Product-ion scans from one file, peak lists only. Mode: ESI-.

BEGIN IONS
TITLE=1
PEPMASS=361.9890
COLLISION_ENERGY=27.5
59.0138 10
61.9883 100
203.9998 4
218.0056 3
219.9775 47
220.9973 4
361.9927 5
END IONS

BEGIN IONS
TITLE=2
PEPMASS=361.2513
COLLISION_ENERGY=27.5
75.0775 73
184.0396 78
213.7625 81
240.9864 93
302.0156 100
353.9887 88
END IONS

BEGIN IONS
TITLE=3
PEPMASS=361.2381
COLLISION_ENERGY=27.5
59.0136 1
69.4877 2
361.2383 100
END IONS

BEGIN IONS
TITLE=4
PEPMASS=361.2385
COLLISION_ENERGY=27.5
104.0033 1
106.8576 1
361.2369 100
END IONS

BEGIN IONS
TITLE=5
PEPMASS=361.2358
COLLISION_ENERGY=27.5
59.0138 21
279.2329 100
280.2362 12
361.2364 21
END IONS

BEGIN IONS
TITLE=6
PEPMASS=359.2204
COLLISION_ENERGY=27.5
59.0138 24
277.2171 100
278.2212 10
359.2210 25
END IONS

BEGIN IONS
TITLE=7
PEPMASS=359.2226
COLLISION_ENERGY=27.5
59.0138 1
359.2224 100
END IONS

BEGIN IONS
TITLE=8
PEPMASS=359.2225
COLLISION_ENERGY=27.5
69.2345 2
69.2388 2
359.2225 100
END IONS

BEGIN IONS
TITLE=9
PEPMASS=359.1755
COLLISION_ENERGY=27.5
277.0746 5
301.2169 100
302.2201 12
359.1747 92
END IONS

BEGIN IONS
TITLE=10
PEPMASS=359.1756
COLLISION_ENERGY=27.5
301.2171 80
302.2206 12
359.1760 100
END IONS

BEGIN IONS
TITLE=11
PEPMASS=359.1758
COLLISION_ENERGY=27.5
301.2171 95
302.2197 14
359.1741 100
END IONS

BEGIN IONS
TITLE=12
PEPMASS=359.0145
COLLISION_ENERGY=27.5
59.0138 85
61.9883 4
174.9925 21
201.0255 24
202.0271 3
217.0028 100
218.0065 3
317.0062 4
359.0160 9
END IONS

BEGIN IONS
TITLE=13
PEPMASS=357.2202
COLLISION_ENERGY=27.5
59.0136 4
121.0298 15
151.0391 3
313.1806 5
313.2172 100
314.2205 14
END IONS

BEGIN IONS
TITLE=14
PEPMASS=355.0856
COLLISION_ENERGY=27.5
79.9574 100
97.0659 22
162.0322 4
163.0401 21
177.0555 6
178.0635 26
179.1440 4
223.1344 3
258.0202 66
259.0230 5
355.0853 16
END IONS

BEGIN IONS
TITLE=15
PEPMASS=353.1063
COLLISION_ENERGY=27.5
59.0137 4
69.0345 8
74.9909 86
83.0503 4
96.9601 47
120.9963 4
135.0451 6
135.0815 3
151.0761 14
171.1178 13
173.0456 4
173.0963 7
179.0347 5
187.1131 4
189.1284 46
190.1312 4
191.0562 27
215.1077 5
233.1178 21
277.1079 100
278.1120 10
309.1369 6
END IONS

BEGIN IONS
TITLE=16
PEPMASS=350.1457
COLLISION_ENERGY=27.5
59.0136 100
60.0168 29
61.9879 46
73.0295 38
80.9651 28
93.0341 34
96.9599 42
187.1339 35
191.0559 51
212.1569 34
END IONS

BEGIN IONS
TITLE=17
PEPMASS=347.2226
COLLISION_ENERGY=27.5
70.0312 2
99.0454 1
347.2225 100
END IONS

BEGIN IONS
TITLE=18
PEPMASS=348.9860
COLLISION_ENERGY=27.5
61.9883 100
205.0019 4
205.9975 5
206.9745 59
207.9752 5
END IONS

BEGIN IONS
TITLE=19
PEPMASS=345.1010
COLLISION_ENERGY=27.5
80.9652 100
345.1017 12
END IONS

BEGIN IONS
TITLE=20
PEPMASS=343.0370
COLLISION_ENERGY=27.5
59.0138 82
157.0355 8
201.0254 100
202.0272 10
END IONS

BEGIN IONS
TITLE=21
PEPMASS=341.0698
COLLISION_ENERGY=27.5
58.9960 7
59.0138 5
102.9859 39
164.0479 100
165.0510 5
179.0713 87
180.0750 5
END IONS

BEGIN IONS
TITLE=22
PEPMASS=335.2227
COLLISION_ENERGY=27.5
335.2225 100
END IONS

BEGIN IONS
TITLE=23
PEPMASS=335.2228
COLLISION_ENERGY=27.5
335.2227 100
END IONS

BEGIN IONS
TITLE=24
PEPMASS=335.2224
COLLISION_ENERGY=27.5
69.2904 1
307.2281 2
335.2225 100
END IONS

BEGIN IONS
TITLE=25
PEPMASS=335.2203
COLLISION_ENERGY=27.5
59.0138 84
99.0062 12
183.0299 8
210.1859 4
253.2172 100
254.2185 7
289.1218 4
299.2586 9
300.2606 3
335.2206 75
END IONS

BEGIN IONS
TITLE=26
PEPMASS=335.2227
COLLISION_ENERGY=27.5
69.2670 1
335.2227 100
END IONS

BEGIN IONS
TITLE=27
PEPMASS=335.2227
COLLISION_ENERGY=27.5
70.3763 1
183.0299 1
307.2268 1
335.2225 100
END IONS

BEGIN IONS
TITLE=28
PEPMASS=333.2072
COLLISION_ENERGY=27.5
303.1958 1
317.9937 1
333.2071 100
END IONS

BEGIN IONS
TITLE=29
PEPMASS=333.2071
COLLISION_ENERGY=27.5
70.8302 1
97.0658 1
235.1332 1
333.2069 100
END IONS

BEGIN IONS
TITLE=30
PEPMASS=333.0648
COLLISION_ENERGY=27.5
96.9601 7
146.0373 73
147.0421 3
152.9863 12
161.0609 23
164.0478 48
179.0714 100
180.0744 7
333.0647 27
END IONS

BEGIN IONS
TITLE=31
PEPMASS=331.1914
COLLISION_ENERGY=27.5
69.3579 1
287.2021 1
331.1913 100
END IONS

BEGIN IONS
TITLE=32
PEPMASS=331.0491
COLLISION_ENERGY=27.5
162.0322 100
163.0356 6
177.0556 90
178.0593 5
199.0970 3
331.0482 4
END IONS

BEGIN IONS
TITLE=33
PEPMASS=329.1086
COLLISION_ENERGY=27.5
87.0086 55
89.0241 27
101.0241 44
145.0140 100
149.0455 27
211.0044 26
319.0595 32
END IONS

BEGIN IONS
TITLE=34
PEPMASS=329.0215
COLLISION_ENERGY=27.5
59.0138 43
117.0044 6
143.0200 3
159.0150 64
160.0161 4
168.9994 5
170.9785 7
187.0098 100
188.0064 10
201.0255 15
274.9939 4
END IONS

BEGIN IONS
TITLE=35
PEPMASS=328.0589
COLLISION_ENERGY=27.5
117.0346 22
149.9960 3
158.0373 7
175.0036 5
177.9907 14
185.0243 7
186.0322 26
193.0141 18
214.0269 6
242.0216 8
267.0293 4
270.0164 21
285.0394 3
295.0244 6
298.0117 45
299.0158 5
313.0352 100
314.0390 11
328.0584 22
END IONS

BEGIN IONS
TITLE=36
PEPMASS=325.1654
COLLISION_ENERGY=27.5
59.0138 100
END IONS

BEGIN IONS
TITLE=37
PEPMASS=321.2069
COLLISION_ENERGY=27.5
59.0139 3
70.0461 2
79.9573 1
114.0136 1
199.0685 1
278.2117 1
321.2053 100
END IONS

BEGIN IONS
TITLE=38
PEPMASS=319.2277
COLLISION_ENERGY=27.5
319.2276 100
END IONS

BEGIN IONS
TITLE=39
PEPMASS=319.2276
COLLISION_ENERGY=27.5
70.4296 1
319.2276 100
END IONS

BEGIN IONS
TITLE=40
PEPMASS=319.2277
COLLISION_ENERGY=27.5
319.2275 100
END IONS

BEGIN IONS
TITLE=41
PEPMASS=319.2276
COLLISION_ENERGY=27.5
59.0137 1
220.0426 1
319.2269 100
END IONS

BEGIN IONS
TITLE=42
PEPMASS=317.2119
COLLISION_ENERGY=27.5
69.1857 4
317.2117 100
END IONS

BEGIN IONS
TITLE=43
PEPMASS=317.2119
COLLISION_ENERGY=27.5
70.9537 1
317.2118 100
END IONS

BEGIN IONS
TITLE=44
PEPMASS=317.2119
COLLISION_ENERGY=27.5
317.2119 100
END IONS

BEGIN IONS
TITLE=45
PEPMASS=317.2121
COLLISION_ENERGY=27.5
69.9736 1
69.9776 1
317.2120 100
END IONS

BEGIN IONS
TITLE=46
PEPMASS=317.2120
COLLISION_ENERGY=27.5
71.0941 1
317.2119 100
END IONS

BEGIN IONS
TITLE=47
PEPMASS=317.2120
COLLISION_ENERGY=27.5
317.2119 100
END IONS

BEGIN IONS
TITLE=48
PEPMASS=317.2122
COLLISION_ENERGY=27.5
69.2334 2
317.2119 100
END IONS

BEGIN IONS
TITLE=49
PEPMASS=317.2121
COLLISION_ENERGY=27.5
69.4889 1
317.2119 100
END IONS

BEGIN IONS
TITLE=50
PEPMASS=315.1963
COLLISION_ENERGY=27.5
59.0137 4
69.9759 1
315.1962 100
END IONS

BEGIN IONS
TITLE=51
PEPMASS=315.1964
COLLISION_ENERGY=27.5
315.1962 100
END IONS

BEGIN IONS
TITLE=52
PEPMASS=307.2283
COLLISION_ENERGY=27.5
59.0137 1
69.1605 1
69.1646 2
96.9602 1
307.2277 100
END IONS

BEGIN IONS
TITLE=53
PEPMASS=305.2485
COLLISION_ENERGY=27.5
71.0138 1
232.9727 1
305.2484 100
END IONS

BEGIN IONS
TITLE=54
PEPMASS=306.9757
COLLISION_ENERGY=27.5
61.9883 100
136.9402 5
163.9866 4
164.9639 45
178.9510 6
206.9744 19
306.9759 10
END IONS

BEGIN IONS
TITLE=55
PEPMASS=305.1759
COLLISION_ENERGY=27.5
70.9991 1
305.1757 100
END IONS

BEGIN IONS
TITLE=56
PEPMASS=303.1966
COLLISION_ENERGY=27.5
69.2324 2
149.0611 1
259.1700 1
303.1963 100
END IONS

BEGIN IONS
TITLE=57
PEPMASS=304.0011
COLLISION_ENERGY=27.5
59.0138 3
61.9883 100
161.9895 20
203.9996 4
304.0003 11
END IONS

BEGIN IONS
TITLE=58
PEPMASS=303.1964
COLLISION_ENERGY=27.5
127.0034 1
161.0968 1
275.1285 1
303.1963 100
END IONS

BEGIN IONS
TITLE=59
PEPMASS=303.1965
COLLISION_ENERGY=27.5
58.0297 1
168.1396 1
303.1963 100
END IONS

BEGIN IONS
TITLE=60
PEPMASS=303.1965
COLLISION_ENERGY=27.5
303.1964 100
END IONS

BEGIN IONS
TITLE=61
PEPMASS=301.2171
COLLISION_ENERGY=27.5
69.5818 1
301.2170 100
END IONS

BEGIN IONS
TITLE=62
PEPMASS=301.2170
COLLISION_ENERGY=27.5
69.3106 1
301.2171 100
END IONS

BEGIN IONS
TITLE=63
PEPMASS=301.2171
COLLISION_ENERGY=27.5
301.2171 100
END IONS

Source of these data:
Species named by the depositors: Helianthus annuus
Acquired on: Q Exactive
Data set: Reference metabolome of Helianthus annuus, several tissues, redundant spectra removed
